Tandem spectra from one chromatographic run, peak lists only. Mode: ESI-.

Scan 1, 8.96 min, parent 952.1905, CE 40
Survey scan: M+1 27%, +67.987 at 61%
168.8355 (124), 300.9770 (999), 301.0186 (208), 429.9729 (149), 712.6754 (233), 893.7448 (119)

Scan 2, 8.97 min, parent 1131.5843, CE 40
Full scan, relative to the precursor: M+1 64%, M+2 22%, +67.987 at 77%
108.1481 (346), 279.2374 (979), 300.9715 (865), 476.2849 (999), 544.2720 (411), 684.4023 (410), 814.9230 (355), 940.9216 (343)

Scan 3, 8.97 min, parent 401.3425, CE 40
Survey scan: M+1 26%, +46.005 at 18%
81.0332 (21), 85.9087 (12), 112.9847 (28), 143.1672 (11), 178.7915 (11), 250.0263 (13), 300.9947 (75), 340.9837 (20), 359.3343 (47), 380.9957 (14), 401.3434 (999)

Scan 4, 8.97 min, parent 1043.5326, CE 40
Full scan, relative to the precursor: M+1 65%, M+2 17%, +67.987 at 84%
148.1636 (233), 247.8976 (230), 263.1071 (197), 279.2343 (999), 300.9595 (434), 301.0153 (692), 476.2851 (943), 932.4285 (239)

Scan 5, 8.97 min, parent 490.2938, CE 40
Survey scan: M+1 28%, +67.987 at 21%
78.9579 (140), 210.0532 (91), 279.2329 (999), 490.2943 (635)

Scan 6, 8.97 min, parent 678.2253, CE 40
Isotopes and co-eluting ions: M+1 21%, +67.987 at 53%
78.9582 (320), 130.9685 (207), 152.9951 (856), 191.8370 (186), 300.9984 (999), 542.2601 (233), 610.2503 (671), 657.6061 (210)

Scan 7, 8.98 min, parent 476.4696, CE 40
78.9579 (331), 152.9949 (76), 171.0054 (67), 196.0374 (104), 279.2329 (999)

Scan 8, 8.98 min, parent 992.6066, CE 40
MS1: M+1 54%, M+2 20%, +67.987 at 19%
141.0899 (163), 279.2344 (177), 301.0013 (999), 709.8441 (179), 709.9673 (265)

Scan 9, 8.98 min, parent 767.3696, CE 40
78.9579 (136), 168.0446 (49), 279.2327 (999), 280.2363 (623), 300.9829 (72)

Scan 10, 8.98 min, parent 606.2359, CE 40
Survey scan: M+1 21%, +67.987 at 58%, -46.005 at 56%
78.9584 (468), 96.9800 (280), 112.9857 (305), 170.0575 (280), 196.0392 (329), 298.0034 (417), 300.9879 (999), 301.0506 (345), 560.2348 (621)

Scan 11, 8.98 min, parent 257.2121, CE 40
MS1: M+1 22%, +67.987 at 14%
209.1912 (40), 211.2063 (560), 257.2122 (999)

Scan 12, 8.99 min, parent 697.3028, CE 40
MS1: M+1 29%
256.1185 (214), 272.2669 (211), 300.9799 (999), 527.4956 (289), 560.3287 (338)

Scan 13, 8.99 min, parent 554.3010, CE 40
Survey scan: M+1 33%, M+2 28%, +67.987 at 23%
58.0303 (114), 279.2329 (999), 300.9688 (297), 301.0108 (334), 498.8838 (123), 504.3097 (675)

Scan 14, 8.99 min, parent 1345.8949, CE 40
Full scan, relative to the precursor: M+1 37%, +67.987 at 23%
149.3828 (176), 217.3879 (999), 217.4133 (277), 271.3635 (183), 279.2323 (507), 301.0092 (240), 367.5109 (187), 504.3127 (186)

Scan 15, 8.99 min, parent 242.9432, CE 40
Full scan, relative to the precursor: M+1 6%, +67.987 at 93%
118.9652 (141), 146.9603 (692), 174.9555 (999)

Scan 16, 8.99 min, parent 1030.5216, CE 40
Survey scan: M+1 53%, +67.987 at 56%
112.9856 (579), 158.9595 (212), 166.2095 (207), 288.1245 (231), 289.1813 (252), 300.9623 (374), 301.0029 (999), 601.8834 (205), 643.6458 (234)

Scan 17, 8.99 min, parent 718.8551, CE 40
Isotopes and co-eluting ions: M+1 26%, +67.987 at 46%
171.9252 (126), 216.1428 (355), 216.1687 (999), 237.8704 (129), 300.9937 (406)

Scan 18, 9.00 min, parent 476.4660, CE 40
52.9188 (41), 78.9579 (831), 96.9684 (62), 140.0110 (48), 152.9950 (206), 171.0056 (241), 196.0374 (96), 279.2331 (999)

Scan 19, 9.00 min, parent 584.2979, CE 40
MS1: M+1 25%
146.9614 (376), 174.9414 (246), 174.9546 (800), 175.9603 (222), 232.9987 (128), 242.9449 (268), 280.2390 (280), 301.0010 (999), 310.9362 (213), 312.2907 (922)

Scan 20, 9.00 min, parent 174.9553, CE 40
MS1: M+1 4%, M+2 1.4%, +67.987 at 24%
118.9652 (328), 146.9603 (999), 160.9760 (49), 174.9555 (177)

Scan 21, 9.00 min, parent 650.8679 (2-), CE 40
102.8885 (125), 108.3060 (125), 110.0820 (127), 146.9599 (138), 152.9948 (122), 162.0721 (180), 174.9560 (714), 217.1281 (145), 242.9437 (337), 300.9959 (999), 341.1053 (160), 378.9246 (138), 388.2768 (136), 709.9499 (382), 1150.9766 (144)

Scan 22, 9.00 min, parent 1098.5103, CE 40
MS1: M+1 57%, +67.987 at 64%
112.9852 (205), 154.0864 (112), 300.9993 (999), 490.2401 (115), 711.0223 (266), 755.2134 (123)

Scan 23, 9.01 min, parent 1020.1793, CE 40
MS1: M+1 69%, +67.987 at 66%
78.9193 (72), 86.9661 (80), 96.9825 (79), 152.9960 (111), 300.9893 (999), 715.1483 (217), 805.2934 (84)

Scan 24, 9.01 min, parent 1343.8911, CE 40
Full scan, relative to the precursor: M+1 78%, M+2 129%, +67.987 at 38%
157.9358 (105), 208.8147 (127), 289.7075 (114), 301.0029 (999), 642.5251 (153), 711.3653 (333)

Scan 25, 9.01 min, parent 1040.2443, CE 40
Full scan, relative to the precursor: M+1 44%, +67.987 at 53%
202.9282 (301), 300.9094 (272), 300.9709 (999), 301.0285 (604), 328.1605 (253), 358.2207 (246), 578.6685 (282)

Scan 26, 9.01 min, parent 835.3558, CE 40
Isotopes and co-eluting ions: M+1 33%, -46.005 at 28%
110.8558 (183), 300.9732 (999), 301.0155 (463), 570.8383 (224), 616.0054 (204), 709.3246 (392), 709.4382 (238)

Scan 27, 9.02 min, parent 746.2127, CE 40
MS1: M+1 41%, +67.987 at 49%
60.0812 (174), 186.8061 (166), 213.8249 (196), 214.0650 (170), 255.2368 (305), 256.2380 (188), 281.2526 (651), 282.2566 (528), 300.9876 (999), 512.5217 (200), 546.3212 (186), 559.7541 (204), 711.1078 (320), 711.2315 (199)

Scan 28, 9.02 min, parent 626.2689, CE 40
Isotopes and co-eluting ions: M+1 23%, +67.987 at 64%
175.9382 (73), 279.2368 (109), 300.9849 (999), 490.3012 (148)

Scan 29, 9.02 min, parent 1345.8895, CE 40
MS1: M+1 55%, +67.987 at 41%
103.9492 (126), 140.1432 (129), 173.1223 (142), 279.2332 (314), 300.9180 (162), 300.9811 (999), 301.0372 (248), 301.0893 (132), 433.3753 (143), 715.1813 (207)

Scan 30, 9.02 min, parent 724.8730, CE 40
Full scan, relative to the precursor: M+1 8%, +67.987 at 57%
57.7368 (75), 62.4554 (139), 68.8460 (73), 110.6879 (73), 112.9853 (161), 174.7367 (68), 213.3548 (999), 213.3811 (514), 300.9932 (422), 632.6927 (79)

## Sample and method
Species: Triticum aestivum
Instrument: Thermo Q Exactive HF-X Orbitrap
Extract: 80% methanol
Strain: Zhengmai 7698
Material: grain
Method: negative polarity, C18
Sample: cultivar: ZM7698; sample source: wheat grains
Title: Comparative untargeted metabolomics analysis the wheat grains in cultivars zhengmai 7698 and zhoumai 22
